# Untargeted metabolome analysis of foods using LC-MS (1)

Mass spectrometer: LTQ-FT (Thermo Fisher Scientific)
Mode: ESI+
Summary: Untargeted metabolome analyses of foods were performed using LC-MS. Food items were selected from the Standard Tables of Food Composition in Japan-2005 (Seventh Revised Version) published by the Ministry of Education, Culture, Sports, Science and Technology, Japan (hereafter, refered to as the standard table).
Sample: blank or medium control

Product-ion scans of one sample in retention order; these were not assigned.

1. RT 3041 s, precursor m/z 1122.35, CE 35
m/z,Abundance
554.32,15.6
602.11,21.8
766.03,19.1
778.15,35.0
779.39,4.8
790.25,15.4
870.46,16.9
878.88,3.5
890.46,20.9
891.48,7.0
969.89,8.2
990.02,100.0
991.15,11.7
1082.71,12.5
1122.18,90.0

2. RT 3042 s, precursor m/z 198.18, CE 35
m/z,Abundance
66.96,17.5
69.09,42.3
79.00,12.2
81.03,45.1
82.89,86.6
85.00,18.3
92.77,30.8
95.07,40.7
96.98,90.1
107.06,66.1
111.16,27.0
113.67,32.9
121.09,100.0
122.83,12.2
124.81,31.9
127.91,44.1
135.04,26.2
138.66,19.4
139.32,16.0
152.36,16.0
154.10,14.9
156.96,26.4
162.93,9.6
169.17,22.8
170.07,29.9
179.19,9.9
180.00,43.8
180.83,14.2

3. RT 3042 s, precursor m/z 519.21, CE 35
m/z,Abundance
193.22,18.0
219.90,25.0
231.12,27.5
277.10,14.7
325.42,9.8
416.62,21.1
447.88,21.9
472.88,5.8
483.41,100.0
500.37,26.2
501.38,5.2
509.49,56.3

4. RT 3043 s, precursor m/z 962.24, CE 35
m/z,Abundance
271.21,100.0
553.30,44.0

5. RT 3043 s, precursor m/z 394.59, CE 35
m/z,Abundance
140.83,35.0
243.97,17.5
293.24,29.2
311.04,11.7
315.54,79.1
353.04,11.7
366.78,14.1
376.48,96.6
377.17,100.0

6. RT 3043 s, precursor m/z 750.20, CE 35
m/z,Abundance
336.89,100.0
581.27,99.2

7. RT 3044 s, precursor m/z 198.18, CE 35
m/z,Abundance
66.95,24.0
68.85,30.2
70.93,12.7
78.86,15.1
80.88,24.0
83.03,100.0
85.02,14.6
88.04,18.5
92.91,16.2
95.05,60.0
96.97,64.3
99.98,38.6
107.05,50.9
109.12,43.1
111.00,74.3
113.96,32.8
121.00,63.2
124.18,19.8
125.10,29.1
128.19,10.0
135.12,13.1
136.97,9.9
138.13,59.4
138.85,18.4
142.00,14.7
156.16,14.8
157.10,16.2
180.02,52.0

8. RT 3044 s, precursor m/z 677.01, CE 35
m/z,Abundance
233.48,46.5
333.91,94.8
428.19,23.7
452.06,25.3
587.19,42.7
597.12,15.6
623.20,81.1
631.48,23.6
632.88,80.1
657.24,27.8
659.07,100.0
664.97,70.0
676.77,73.6

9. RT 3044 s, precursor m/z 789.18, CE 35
m/z,Abundance
205.19,51.6
482.36,15.4
775.11,100.0

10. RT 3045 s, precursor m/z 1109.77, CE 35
m/z,Abundance
785.41,100.0

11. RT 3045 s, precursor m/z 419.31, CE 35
m/z,Abundance
149.03,88.4
219.14,27.8
220.93,7.0
226.10,17.3
241.15,38.1
274.98,27.6
281.40,34.8
289.11,7.3
292.94,48.2
293.84,19.2
312.52,19.1
348.44,33.4
355.24,16.5
355.94,4.8
376.30,10.7
378.32,37.6
383.62,29.7
385.54,26.4
387.16,30.8
401.20,100.0
402.46,13.8
410.78,9.3

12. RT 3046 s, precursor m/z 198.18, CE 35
m/z,Abundance
68.96,4.3
71.77,6.5
79.02,16.7
81.03,14.8
82.84,26.0
92.94,28.8
95.00,25.1
96.96,100.0
100.01,16.3
107.00,55.5
110.92,34.8
114.02,40.8
121.03,33.2
123.98,7.6
125.03,26.6
126.86,9.8
128.21,31.9
135.19,8.2
138.39,4.6
140.94,4.8
142.41,4.1
156.10,19.1
156.85,34.3
161.28,8.2
163.05,11.3
177.09,33.9
180.08,51.2
195.53,5.2

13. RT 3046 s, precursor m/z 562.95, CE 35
m/z,Abundance
271.10,23.6
354.81,43.8
467.21,100.0
517.30,70.8
518.25,96.9

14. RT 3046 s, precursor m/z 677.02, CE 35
m/z,Abundance
311.59,68.4
395.90,26.8
426.12,53.9
555.73,10.6
559.20,23.8
610.59,100.0
655.70,76.0
658.89,70.0

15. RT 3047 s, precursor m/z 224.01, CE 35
m/z,Abundance
178.12,3.1
182.95,100.0
196.15,6.4
206.38,8.0
207.16,67.5

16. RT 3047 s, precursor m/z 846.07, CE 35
m/z,Abundance
532.04,100.0
817.98,73.4

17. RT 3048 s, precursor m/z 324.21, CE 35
m/z,Abundance
268.19,100.0

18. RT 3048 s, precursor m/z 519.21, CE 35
m/z,Abundance
179.24,62.1
197.19,63.7
327.22,61.1
335.13,36.5
353.35,28.2
369.47,100.0
439.05,66.6
441.91,24.5
454.92,45.6
480.89,30.6
483.31,70.1
500.70,52.1
502.52,39.7

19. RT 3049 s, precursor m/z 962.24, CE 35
m/z,Abundance
636.75,42.9
839.19,100.0

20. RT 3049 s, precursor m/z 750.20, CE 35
m/z,Abundance
296.50,49.4
546.66,100.0
593.06,19.0
660.71,23.4
741.48,97.1

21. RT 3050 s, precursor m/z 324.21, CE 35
m/z,Abundance
268.23,100.0

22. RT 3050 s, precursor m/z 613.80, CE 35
m/z,Abundance
218.88,13.0
283.18,11.2
346.72,29.2
379.09,20.6
469.13,17.6
514.24,13.1
517.56,11.5
564.75,26.3
567.44,51.0
568.29,34.3
586.62,48.2
595.04,34.2
596.21,100.0

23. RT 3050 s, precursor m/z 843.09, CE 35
m/z,Abundance
756.76,61.9
823.97,89.4
825.73,100.0

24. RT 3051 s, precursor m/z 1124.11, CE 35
m/z,Abundance
524.65,77.6
647.36,100.0
1071.53,56.7
1080.68,47.3

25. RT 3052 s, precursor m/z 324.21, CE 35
m/z,Abundance
268.25,100.0

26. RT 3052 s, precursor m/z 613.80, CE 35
m/z,Abundance
305.28,55.5
391.45,35.6
473.45,100.0
574.96,17.7
595.07,43.8
613.73,21.8

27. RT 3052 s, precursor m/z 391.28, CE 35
m/z,Abundance
120.94,19.7
148.98,73.8
167.09,8.6
167.90,19.3
250.22,6.5
251.26,5.5
261.55,100.0
279.88,58.6
290.95,8.9
293.32,5.0
302.27,32.9
311.10,20.2
329.16,7.0
330.29,9.5
355.81,15.3
357.10,6.5
369.75,8.4
375.15,10.8
378.86,36.5

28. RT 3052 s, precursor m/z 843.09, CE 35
m/z,Abundance
276.88,31.2
808.04,57.2
825.74,100.0

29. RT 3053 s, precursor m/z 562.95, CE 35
m/z,Abundance
373.02,100.0
516.18,39.8
544.94,19.1
546.06,14.0

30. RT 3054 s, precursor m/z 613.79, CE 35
m/z,Abundance
329.58,11.6
332.96,37.4
362.41,44.9
397.22,24.0
415.27,94.3
511.43,8.5
546.82,100.0
554.90,8.8
567.51,29.2
568.16,15.7
569.10,44.1

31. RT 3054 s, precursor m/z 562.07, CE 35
m/z,Abundance
259.21,41.1
517.04,100.0
527.62,36.3
544.46,39.5

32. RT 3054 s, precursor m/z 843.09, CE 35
m/z,Abundance
447.93,47.2
759.06,100.0

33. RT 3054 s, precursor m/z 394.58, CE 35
m/z,Abundance
137.20,27.8
138.27,4.2
169.34,8.0
201.18,16.7
209.12,14.6
216.85,7.6
222.40,12.3
223.04,8.3
236.99,4.2
262.84,11.3
264.14,4.3
265.18,46.2
267.35,5.1
300.38,4.6
304.37,11.4
307.06,12.8
310.77,9.2
314.78,11.7
317.23,13.3
322.97,21.5
327.20,11.7
337.23,44.4
338.83,25.3
341.02,5.5
345.61,5.9
367.20,19.2
376.43,100.0
377.19,71.3

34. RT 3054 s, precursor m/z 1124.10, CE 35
m/z,Abundance
364.96,35.6
562.18,60.2
829.04,49.8
886.19,100.0
892.31,23.8

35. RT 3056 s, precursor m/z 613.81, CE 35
m/z,Abundance
465.03,100.0
586.72,36.3

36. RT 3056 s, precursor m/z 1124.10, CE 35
m/z,Abundance
1009.09,62.1
1071.00,100.0

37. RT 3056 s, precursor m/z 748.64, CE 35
m/z,Abundance
266.96,19.8
572.05,47.4
641.84,97.4
707.62,82.0
715.72,35.3
718.15,46.0
740.31,100.0

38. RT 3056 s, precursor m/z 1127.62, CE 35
m/z,Abundance
705.12,50.3
1019.14,100.0

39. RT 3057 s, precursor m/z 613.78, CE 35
m/z,Abundance
343.49,58.0
492.32,52.7
517.06,28.1
572.03,60.0
596.03,100.0

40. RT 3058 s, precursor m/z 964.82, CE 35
m/z,Abundance
345.37,48.6
381.16,100.0
934.69,58.0

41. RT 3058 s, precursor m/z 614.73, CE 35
m/z,Abundance
193.12,31.8
253.15,37.0
307.20,21.3
416.67,100.0
597.32,75.4

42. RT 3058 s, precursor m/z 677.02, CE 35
m/z,Abundance
461.84,70.6
500.17,100.0
540.64,87.9
605.71,95.2

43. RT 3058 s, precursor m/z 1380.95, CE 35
m/z,Abundance
398.84,63.0
491.25,100.0
1140.24,66.2

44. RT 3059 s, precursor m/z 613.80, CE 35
m/z,Abundance
175.10,31.6
324.92,19.4
551.45,29.2
556.25,31.9
569.45,100.0

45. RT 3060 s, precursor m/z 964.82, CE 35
m/z,Abundance
742.62,47.4
820.08,14.9
903.37,16.5
947.24,100.0

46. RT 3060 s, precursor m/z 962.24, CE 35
m/z,Abundance
443.38,57.8
580.80,100.0
962.55,82.5

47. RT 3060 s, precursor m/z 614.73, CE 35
m/z,Abundance
265.31,74.4
387.53,29.5
456.28,100.0
596.19,58.4
597.60,70.4

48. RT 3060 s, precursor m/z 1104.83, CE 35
m/z,Abundance
857.38,36.1
878.53,100.0

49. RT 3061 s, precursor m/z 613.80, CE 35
m/z,Abundance
243.21,10.7
275.08,30.2
286.06,21.1
295.51,31.6
356.37,17.0
414.95,9.8
455.37,50.1
488.36,22.8
509.34,57.0
525.52,11.4
532.73,12.7
567.53,13.1
577.57,37.1
594.87,9.0
595.96,100.0
605.17,14.6

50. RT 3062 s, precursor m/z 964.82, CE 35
m/z,Abundance
883.56,24.8
901.42,100.0
946.04,14.0

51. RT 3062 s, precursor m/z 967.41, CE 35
m/z,Abundance
822.37,38.2
924.45,100.0
